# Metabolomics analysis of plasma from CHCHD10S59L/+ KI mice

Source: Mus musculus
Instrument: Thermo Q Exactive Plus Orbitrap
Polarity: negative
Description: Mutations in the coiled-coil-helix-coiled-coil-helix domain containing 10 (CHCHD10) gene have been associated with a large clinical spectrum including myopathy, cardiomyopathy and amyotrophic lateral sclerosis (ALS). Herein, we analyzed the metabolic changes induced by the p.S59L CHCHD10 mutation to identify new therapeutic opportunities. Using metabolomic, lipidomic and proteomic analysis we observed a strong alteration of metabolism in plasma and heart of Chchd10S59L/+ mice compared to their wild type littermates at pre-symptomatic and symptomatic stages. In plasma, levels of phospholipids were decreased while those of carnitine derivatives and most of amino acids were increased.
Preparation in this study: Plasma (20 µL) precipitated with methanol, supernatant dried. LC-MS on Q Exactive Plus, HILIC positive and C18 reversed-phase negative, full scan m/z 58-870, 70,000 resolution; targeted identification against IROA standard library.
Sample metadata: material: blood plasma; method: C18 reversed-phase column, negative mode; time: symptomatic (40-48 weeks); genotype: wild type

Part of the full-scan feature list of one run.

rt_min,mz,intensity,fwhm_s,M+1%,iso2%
7.02,109.028,1.5e5,13,-,-
7.05,158.978,2.3e5,93,-,-
7.05,118.926,2.7e5,2,-,-
7.05,157.050,1.6e5,6,-,-
7.06,311.125,1.7e5,3,17,-
7.09,447.085,2.3e5,4,21,-
7.10,308.009,2.5e5,4,-,-
7.10,125.872,1.6e5,285,-,-
7.10,355.000,1.4e5,4,-,-
7.10,314.026,1.4e5,4,17,-
7.10,322.974,1.3e5,4,-,-
7.11,236.010,2.5e5,4,13,35
7.11,277.977,1.5e5,3,-,-
7.11,340.984,1.4e5,4,-,-
7.11,368.979,1.4e5,4,-,-
7.12,201.096,1.3e5,8,-,-
7.13,119.034,3.8e5,13,-,-
7.13,132.867,3.3e5,15,-,-
7.13,134.874,2.9e5,216,-,-
7.15,118.926,2.8e5,5,-,-
7.17,118.926,3.1e5,2,-,-
7.19,261.008,2.3e5,5,-,-
7.20,118.926,2.7e5,2,-,-
7.25,96.968,3.7e5,55,-,-
7.25,118.926,2.8e5,4,-,-
7.25,226.108,1.4e5,6,-,-
7.27,244.119,4.1e5,6,14,-
7.28,314.173,1.9e5,4,16,-
7.29,201.076,4.3e5,12,12,-
7.30,317.021,1.4e5,3,-,-
7.30,272.024,1.2e5,3,-,-
7.30,111.080,2.0e5,3,-,-
7.31,363.027,2.0e5,3,-,-
7.31,331.141,1.4e5,7,18,-
7.31,203.092,2.7e5,5,10,-
7.31,178.864,1.4e5,153,-,-
7.31,302.056,1.3e5,3,-,-
7.32,136.871,3.3e5,66,-,-
7.32,118.926,2.9e5,2,-,-
7.32,136.862,1.4e5,26,-,-
